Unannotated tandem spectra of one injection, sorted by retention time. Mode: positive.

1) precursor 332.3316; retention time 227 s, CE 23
50.9233, 12 | 52.0572, 11 | 62.0541, 10 | 88.9782, 16 | 95.8898, 13 | 141.8613, 13 | 236.8149, 12 | 261.8605, 12 | 317.1191, 13 | 332.3318, 100

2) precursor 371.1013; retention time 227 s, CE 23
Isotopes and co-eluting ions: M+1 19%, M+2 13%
58.0894, 32 | 202.0657, 52 | 268.2641, 42 | 285.0096, 43 | 355.0705, 100

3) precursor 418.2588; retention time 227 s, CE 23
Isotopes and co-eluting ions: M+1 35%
61.0892, 86 | 67.0573, 81 | 82.8901, 90 | 140.0453, 95 | 147.0784, 100 | 173.9212, 93

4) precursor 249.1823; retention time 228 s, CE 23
177.9351, 11 | 238.0248, 11 | 249.1838, 100

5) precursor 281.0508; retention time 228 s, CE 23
89.0973, 50 | 112.4560, 44 | 112.6592, 36 | 126.4142, 46 | 237.3447, 40 | 281.0516, 100

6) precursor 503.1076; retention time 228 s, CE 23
149.0450, 38 | 230.0152, 23 | 246.9730, 21 | 268.8377, 23 | 281.0507, 36 | 299.0619, 100 | 415.0369, 74 | 470.9560, 22

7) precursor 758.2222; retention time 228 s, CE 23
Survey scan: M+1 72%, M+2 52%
113.1252, 6 | 149.0451, 10 | 167.0551, 5 | 221.0846, 11 | 225.0431, 8 | 239.0950, 20 | 281.0513, 26 | 299.0617, 100 | 355.0698, 33 | 359.0281, 37 | 415.0360, 32 | 429.0886, 62 | 503.1070, 53 | 758.2156, 8

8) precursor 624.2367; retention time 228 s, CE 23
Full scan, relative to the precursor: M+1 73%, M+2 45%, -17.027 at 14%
103.3812, 98 | 120.9443, 89 | 140.8835, 100 | 147.9733, 85 | 330.4841, 94

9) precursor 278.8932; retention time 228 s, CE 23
80.9477, 97 | 181.0072, 94 | 211.2698, 80 | 253.9106, 91 | 276.0132, 100

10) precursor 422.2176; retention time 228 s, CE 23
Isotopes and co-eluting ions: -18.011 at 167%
62.0405, 100 | 66.0637, 80 | 203.8755, 82 | 358.2791, 85

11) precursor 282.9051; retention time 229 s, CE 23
202.0888, 100 | 204.7931, 53 | 252.2701, 59 | 255.2981, 43 | 268.7956, 50 | 276.9937, 46

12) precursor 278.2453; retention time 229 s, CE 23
77.8962, 32 | 83.9714, 36 | 123.1415, 34 | 168.1703, 32 | 224.8762, 34 | 278.2459, 100

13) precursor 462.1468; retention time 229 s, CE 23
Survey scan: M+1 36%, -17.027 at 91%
102.8928, 90 | 111.8477, 85 | 130.9286, 100 | 131.8371, 78 | 225.0479, 89

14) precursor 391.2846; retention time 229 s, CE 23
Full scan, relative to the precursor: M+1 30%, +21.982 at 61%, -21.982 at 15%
61.2227, 82 | 66.2730, 100 | 136.6286, 94 | 180.3017, 96 | 193.5848, 98 | 309.9516, 97

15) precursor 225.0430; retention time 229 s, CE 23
58.0125, 25 | 151.1954, 28 | 161.9871, 25 | 190.9788, 29 | 225.0429, 100

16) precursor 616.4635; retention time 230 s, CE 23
103.9109, 100 | 146.1064, 85 | 154.0651, 85 | 309.1053, 93 | 351.7930, 96 | 456.4165, 95 | 504.2205, 93

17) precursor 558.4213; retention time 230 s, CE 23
63.9587, 99 | 82.0024, 88 | 85.9839, 100 | 91.0364, 92 | 112.1418, 88 | 256.0835, 85 | 280.9717, 100 | 363.2361, 99 | 447.7549, 100 | 522.5208, 95

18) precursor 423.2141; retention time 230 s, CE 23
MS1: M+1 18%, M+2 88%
103.8888, 8 | 224.9755, 8 | 256.3056, 9 | 369.7137, 9 | 423.2137, 100

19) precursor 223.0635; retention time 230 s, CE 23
66.9795, 12 | 152.1130, 10 | 223.0639, 100

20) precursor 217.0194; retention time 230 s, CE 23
155.0707, 46 | 203.0035, 55 | 217.0196, 100

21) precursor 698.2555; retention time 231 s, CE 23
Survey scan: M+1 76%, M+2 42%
117.0840, 20 | 203.0853, 100 | 221.8718, 23 | 233.0144, 25 | 239.0952, 25 | 294.0291, 21 | 295.1035, 32 | 369.1226, 45

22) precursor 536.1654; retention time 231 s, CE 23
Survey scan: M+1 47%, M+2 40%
262.2262, 19 | 281.0500, 24 | 299.0623, 100 | 335.9867, 18 | 410.1706, 17 | 415.0368, 24 | 415.4756, 20 | 503.1081, 30

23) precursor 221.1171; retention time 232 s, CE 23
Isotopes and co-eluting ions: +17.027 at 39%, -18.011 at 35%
90.9767, 22 | 105.0734, 5 | 110.0236, 6 | 133.0248, 6 | 142.8959, 5 | 221.1170, 100

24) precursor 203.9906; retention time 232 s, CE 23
55.1347, 11 | 82.6849, 11 | 89.3446, 14 | 117.2014, 12 | 124.6942, 12 | 203.9908, 100

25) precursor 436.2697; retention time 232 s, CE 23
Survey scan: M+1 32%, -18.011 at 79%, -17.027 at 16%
54.9839, 82 | 56.9951, 83 | 114.1049, 88 | 118.1268, 86 | 145.0478, 85 | 179.8449, 91 | 180.8573, 100 | 203.0708, 88 | 223.8271, 84 | 368.8751, 81 | 406.2397, 85

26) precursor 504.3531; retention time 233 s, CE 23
167.0553, 88 | 300.0636, 100 | 385.0810, 56 | 390.9531, 57 | 416.0336, 75 | 468.7882, 77

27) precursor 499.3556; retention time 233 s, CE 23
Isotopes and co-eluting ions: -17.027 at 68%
66.8989, 27 | 118.8884, 21 | 125.9175, 24 | 184.0737, 100 | 202.0888, 37 | 215.8139, 22 | 222.8731, 23 | 226.1546, 24 | 383.4570, 22 | 499.3558, 61

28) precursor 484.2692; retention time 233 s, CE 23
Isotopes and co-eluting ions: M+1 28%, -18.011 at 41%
154.8905, 42 | 206.9815, 40 | 227.2250, 49 | 268.2112, 42 | 386.3777, 45 | 484.2747, 100

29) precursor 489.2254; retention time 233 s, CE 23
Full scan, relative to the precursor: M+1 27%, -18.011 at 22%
67.9189, 8 | 83.0008, 6 | 162.0120, 7 | 169.9998, 6 | 175.1208, 8 | 255.8040, 7 | 268.9532, 7 | 277.7819, 7 | 291.3254, 10 | 400.9874, 8 | 482.8020, 7 | 489.2253, 100

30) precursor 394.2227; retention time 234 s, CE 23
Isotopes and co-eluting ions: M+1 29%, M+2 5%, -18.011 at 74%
74.8758, 100 | 108.9322, 77 | 148.0750, 73 | 203.0712, 80 | 217.8438, 76 | 293.0966, 81 | 385.8715, 76

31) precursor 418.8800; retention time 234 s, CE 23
55.0294, 88 | 94.0487, 84 | 221.0784, 100 | 361.0772, 96 | 377.3322, 100

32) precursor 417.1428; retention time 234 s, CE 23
83.9467, 20 | 202.0890, 41 | 267.1279, 22 | 287.8018, 25 | 291.0017, 100 | 297.2237, 23 | 309.0121, 28

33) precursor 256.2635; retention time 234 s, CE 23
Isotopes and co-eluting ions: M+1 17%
256.2633, 100

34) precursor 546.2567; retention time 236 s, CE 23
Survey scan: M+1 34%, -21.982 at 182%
60.9976, 5 | 184.0719, 6 | 206.8304, 6 | 397.2321, 6 | 546.2559, 100

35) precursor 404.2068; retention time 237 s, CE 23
52.9747, 97 | 60.0051, 75 | 64.9012, 88 | 85.9110, 86 | 212.8543, 89 | 245.2383, 100

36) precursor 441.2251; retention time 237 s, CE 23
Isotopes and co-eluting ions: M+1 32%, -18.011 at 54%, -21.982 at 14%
91.8913, 3 | 105.0061, 4 | 105.0319, 3 | 131.9326, 3 | 152.8149, 4 | 267.9715, 3 | 302.8227, 4 | 441.2240, 100

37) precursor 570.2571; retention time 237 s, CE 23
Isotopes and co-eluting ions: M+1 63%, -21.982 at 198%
133.0858, 8 | 202.0890, 16 | 414.4883, 8 | 570.2563, 100

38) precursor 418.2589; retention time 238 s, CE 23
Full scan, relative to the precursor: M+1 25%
50.4271, 69 | 67.3552, 76 | 76.7734, 70 | 80.4927, 65 | 82.3411, 76 | 87.4076, 69 | 93.2851, 100 | 95.6233, 70 | 105.6710, 71 | 116.9130, 69 | 161.4251, 68 | 169.6784, 74 | 337.5829, 87

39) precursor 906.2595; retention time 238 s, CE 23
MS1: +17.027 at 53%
124.0875, 59 | 137.8585, 58 | 164.9204, 56 | 167.8734, 48 | 307.0750, 53 | 355.0707, 97 | 429.0876, 100 | 535.3134, 57

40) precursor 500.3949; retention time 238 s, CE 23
55.0618, 18 | 83.1117, 16 | 83.1155, 17 | 202.0891, 34 | 359.2568, 22 | 482.3882, 18 | 500.3952, 100

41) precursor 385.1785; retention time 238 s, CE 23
81.9144, 12 | 95.0965, 11 | 117.0705, 12 | 131.8234, 11 | 155.1163, 12 | 195.9466, 11 | 308.2299, 11 | 320.9574, 12 | 385.1772, 100

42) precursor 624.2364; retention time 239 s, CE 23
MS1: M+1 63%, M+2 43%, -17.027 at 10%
148.0487, 79 | 169.1988, 94 | 219.9692, 81 | 295.1042, 95 | 369.1232, 100 | 435.1657, 87 | 519.9543, 80

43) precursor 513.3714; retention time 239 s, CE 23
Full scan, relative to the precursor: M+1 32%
70.9208, 7 | 118.8356, 8 | 184.0732, 100 | 263.8306, 7 | 293.3594, 7 | 321.1638, 8 | 324.1504, 8 | 356.3295, 7 | 437.3946, 8 | 483.3182, 8

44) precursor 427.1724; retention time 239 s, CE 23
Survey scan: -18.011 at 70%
53.0155, 12 | 147.8562, 17 | 188.9144, 13 | 210.1750, 12 | 270.0585, 12 | 313.7871, 13 | 335.0896, 13 | 357.8109, 14 | 427.1729, 100

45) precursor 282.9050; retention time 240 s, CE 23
70.9057, 49 | 105.0937, 57 | 171.9310, 48 | 195.0749, 52 | 202.0659, 71 | 202.0889, 100 | 279.1270, 45

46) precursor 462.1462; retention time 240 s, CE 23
113.9573, 83 | 153.0799, 100 | 192.1107, 82 | 308.9718, 82 | 404.1960, 85

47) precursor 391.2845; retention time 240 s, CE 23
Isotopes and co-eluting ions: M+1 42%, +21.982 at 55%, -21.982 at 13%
53.8351, 91 | 56.8628, 68 | 67.1187, 100 | 82.1733, 75 | 88.6962, 74 | 101.4347, 85 | 165.2103, 78 | 168.8059, 71

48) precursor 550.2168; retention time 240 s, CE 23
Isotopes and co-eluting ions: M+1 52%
63.3898, 76 | 68.3159, 73 | 90.3890, 78 | 107.4962, 82 | 110.2460, 100 | 145.4070, 79 | 155.6492, 82 | 190.6573, 80 | 197.7120, 81 | 300.9283, 93

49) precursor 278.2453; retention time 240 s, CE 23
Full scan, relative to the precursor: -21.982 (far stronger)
52.9006, 43 | 59.0275, 40 | 75.1076, 46 | 80.9479, 59 | 152.9601, 42 | 182.7927, 44 | 241.7296, 41 | 278.2453, 100

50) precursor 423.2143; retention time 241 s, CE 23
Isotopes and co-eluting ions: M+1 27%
51.9498, 7 | 70.0548, 6 | 75.0850, 5 | 387.1121, 5 | 423.2139, 100

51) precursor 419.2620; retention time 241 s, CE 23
69.9181, 67 | 73.9125, 63 | 103.0692, 56 | 144.1346, 52 | 153.1422, 61 | 202.0657, 100 | 241.9113, 64 | 363.1738, 88

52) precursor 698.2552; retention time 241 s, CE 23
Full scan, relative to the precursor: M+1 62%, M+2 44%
184.0734, 46 | 200.8051, 45 | 221.0843, 81 | 239.0949, 59 | 295.1033, 100 | 369.1219, 59 | 466.7818, 53 | 583.1161, 45

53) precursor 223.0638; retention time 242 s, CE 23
76.9036, 10 | 88.1108, 11 | 152.1576, 12 | 223.0634, 100

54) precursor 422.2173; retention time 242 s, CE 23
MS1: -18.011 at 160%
55.9242, 97 | 65.0592, 89 | 102.1182, 91 | 157.1378, 100

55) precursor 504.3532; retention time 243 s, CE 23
62.0803, 51 | 112.9437, 50 | 142.9240, 55 | 149.0449, 55 | 268.2300, 52 | 299.0631, 74 | 416.0376, 100 | 445.0298, 55

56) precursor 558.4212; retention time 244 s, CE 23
111.0814, 83 | 232.2730, 78 | 326.2536, 100 | 328.1729, 96

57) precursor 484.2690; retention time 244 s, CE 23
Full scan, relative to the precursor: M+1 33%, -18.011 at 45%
100.1244, 22 | 104.0918, 21 | 109.9930, 20 | 163.8469, 19 | 206.0786, 23 | 323.3722, 21 | 484.2753, 100

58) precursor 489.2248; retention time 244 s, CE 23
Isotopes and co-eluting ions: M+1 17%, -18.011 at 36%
54.0561, 5 | 55.9290, 5 | 402.4894, 5 | 489.2251, 100

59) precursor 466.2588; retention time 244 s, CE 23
201.8321, 21 | 307.0356, 20 | 325.2735, 100 | 341.8523, 18 | 439.0009, 20

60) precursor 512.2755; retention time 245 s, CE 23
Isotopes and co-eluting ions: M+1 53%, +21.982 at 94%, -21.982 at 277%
80.8704, 14 | 97.9211, 12 | 117.9367, 15 | 154.8118, 14 | 164.0081, 32 | 184.0730, 25 | 217.7554, 13 | 230.8893, 13 | 349.2749, 17 | 404.0075, 16 | 469.2320, 100 | 512.2747, 80

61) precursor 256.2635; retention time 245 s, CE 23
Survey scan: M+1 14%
256.2633, 100

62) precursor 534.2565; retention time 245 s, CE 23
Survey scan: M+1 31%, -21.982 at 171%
217.8053, 6 | 287.8329, 6 | 310.8887, 6 | 426.9398, 6 | 534.2562, 100

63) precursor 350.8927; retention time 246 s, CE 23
72.0208, 30 | 90.9768, 100 | 110.1366, 35 | 149.9868, 33 | 168.0929, 33 | 282.9046, 89

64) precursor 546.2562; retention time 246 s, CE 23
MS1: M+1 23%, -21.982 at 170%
206.9345, 4 | 333.7623, 3 | 485.2044, 5 | 529.3753, 5 | 546.2563, 100

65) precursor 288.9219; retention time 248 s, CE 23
90.9767, 80 | 220.9345, 100 | 269.7981, 29

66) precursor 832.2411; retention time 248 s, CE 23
88.1101, 8 | 202.0888, 14 | 221.0838, 12 | 239.0956, 11 | 281.0527, 10 | 295.3402, 9 | 299.0620, 35 | 355.0696, 100 | 399.0182, 9 | 415.0372, 10 | 429.0904, 14 | 435.0909, 8

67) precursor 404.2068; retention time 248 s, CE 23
91.9152, 100 | 234.1632, 94 | 245.0501, 94 | 252.2881, 100

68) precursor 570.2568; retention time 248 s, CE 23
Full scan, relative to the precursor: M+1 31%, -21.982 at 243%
89.0598, 5 | 133.0859, 5 | 316.1145, 5 | 371.2269, 5 | 428.4492, 5 | 544.8761, 5 | 570.2564, 100

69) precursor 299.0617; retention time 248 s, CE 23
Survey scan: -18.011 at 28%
127.8671, 70 | 299.0626, 100

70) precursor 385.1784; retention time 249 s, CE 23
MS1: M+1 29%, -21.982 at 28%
93.0697, 7 | 310.6718, 6 | 378.0690, 5 | 385.1785, 100

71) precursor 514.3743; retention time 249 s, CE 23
133.9096, 18 | 184.0734, 100 | 185.0769, 33 | 202.0889, 38 | 232.7779, 20 | 233.8430, 17 | 281.7343, 20 | 366.9274, 25 | 415.1506, 21 | 435.6964, 23 | 481.4917, 21 | 514.3760, 29

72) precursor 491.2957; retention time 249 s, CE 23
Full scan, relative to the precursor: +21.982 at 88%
58.9472, 58 | 86.9097, 58 | 98.0471, 74 | 105.9831, 67 | 116.0498, 63 | 173.8830, 58 | 183.2308, 60 | 188.7891, 61 | 230.8342, 59 | 350.2787, 100

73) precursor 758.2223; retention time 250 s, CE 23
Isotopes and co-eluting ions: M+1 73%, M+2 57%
149.0448, 11 | 167.0557, 8 | 221.0847, 19 | 239.0952, 21 | 281.0508, 28 | 299.0616, 100 | 299.0818, 8 | 341.0179, 9 | 355.0698, 42 | 359.0280, 33 | 415.0363, 38 | 429.0885, 70 | 503.1073, 68 | 758.2231, 9

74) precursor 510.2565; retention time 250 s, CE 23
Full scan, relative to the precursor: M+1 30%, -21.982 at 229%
184.0636, 6 | 184.0733, 15 | 185.0768, 8 | 189.1109, 7 | 413.2219, 7 | 467.2164, 7 | 510.2564, 100

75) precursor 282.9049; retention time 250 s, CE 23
132.1403, 56 | 150.8700, 54 | 162.8515, 61 | 202.0889, 100

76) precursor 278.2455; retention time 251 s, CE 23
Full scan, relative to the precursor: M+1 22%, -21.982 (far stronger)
71.8827, 35 | 95.1152, 44 | 103.9027, 41 | 131.8550, 35 | 138.8350, 39 | 278.2460, 100

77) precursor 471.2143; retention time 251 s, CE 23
66.8999, 13 | 71.9046, 13 | 140.0509, 17 | 162.8446, 15 | 236.8506, 16 | 471.2117, 100

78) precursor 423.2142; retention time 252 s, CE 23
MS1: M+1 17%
103.8618, 5 | 113.0342, 4 | 126.1641, 4 | 133.0354, 4 | 202.2482, 4 | 240.9859, 5 | 244.9408, 5 | 423.2142, 100

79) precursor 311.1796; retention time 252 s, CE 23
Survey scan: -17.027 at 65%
56.9184, 86 | 72.8937, 100 | 79.9193, 81 | 89.0378, 93 | 138.8836, 94 | 150.8604, 93

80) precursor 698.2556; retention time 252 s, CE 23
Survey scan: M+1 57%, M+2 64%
108.9590, 42 | 153.8027, 43 | 221.0849, 51 | 239.0947, 53 | 253.7494, 55 | 295.1033, 94 | 299.0611, 54 | 324.6573, 38 | 364.2405, 43 | 369.1218, 100 | 556.6871, 44 | 640.5369, 45

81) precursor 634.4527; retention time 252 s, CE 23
82.8675, 54 | 164.9269, 51 | 184.0731, 100 | 214.2357, 54 | 291.2323, 48 | 365.3932, 57 | 384.3297, 48 | 447.0881, 49 | 591.8088, 46 | 617.4243, 72

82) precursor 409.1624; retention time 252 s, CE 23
61.9477, 15 | 106.8672, 16 | 255.1929, 16 | 331.6711, 18 | 409.1612, 100

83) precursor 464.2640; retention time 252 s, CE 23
131.1618, 54 | 202.0656, 100 | 215.1705, 62 | 394.6582, 60 | 459.1444, 59

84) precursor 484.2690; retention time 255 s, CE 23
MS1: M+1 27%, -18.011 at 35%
159.9494, 16 | 159.9576, 20 | 189.2183, 16 | 202.1279, 17 | 226.8437, 19 | 321.8003, 17 | 323.7675, 18 | 340.6835, 16 | 392.8556, 17 | 484.2741, 100

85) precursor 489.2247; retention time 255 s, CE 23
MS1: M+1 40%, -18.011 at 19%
58.9216, 3 | 77.9915, 3 | 99.0115, 3 | 123.0355, 4 | 164.0084, 9 | 433.7126, 3 | 446.2372, 7 | 489.2252, 100

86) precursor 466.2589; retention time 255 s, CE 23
106.8944, 8 | 119.8487, 10 | 132.9599, 9 | 268.0191, 9 | 325.2738, 100 | 430.0302, 10

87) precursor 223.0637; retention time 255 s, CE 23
64.0651, 11 | 134.8412, 12 | 139.0328, 10 | 163.1713, 12 | 179.7999, 12 | 202.0657, 18 | 202.0889, 23 | 207.0331, 13 | 223.0637, 100

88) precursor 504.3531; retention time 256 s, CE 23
64.0278, 50 | 120.1623, 50 | 299.0623, 71 | 300.0638, 100 | 363.2787, 59 | 391.2869, 52 | 416.0385, 62 | 461.1972, 98

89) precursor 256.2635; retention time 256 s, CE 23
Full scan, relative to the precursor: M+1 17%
256.2632, 100

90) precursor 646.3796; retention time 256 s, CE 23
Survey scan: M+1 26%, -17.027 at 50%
214.7524, 84 | 345.6691, 82 | 494.7064, 76 | 510.2520, 100 | 547.1376, 81

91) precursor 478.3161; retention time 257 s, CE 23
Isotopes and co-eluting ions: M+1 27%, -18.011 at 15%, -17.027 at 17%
52.1585, 85 | 59.1684, 78 | 70.3734, 81 | 73.3403, 81 | 74.4300, 86 | 90.7549, 90 | 90.9677, 91 | 91.3854, 84 | 100.2083, 92 | 132.6552, 100 | 180.8744, 76 | 297.6830, 96

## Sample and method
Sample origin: Homo sapiens
Acquired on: Thermo Orbitrap Exploris 240
Time: 72 hours post infection
Strain: HFF-hTERT fibroblasts
Material: cultured fibroblast cells
Treatment: mock infection
This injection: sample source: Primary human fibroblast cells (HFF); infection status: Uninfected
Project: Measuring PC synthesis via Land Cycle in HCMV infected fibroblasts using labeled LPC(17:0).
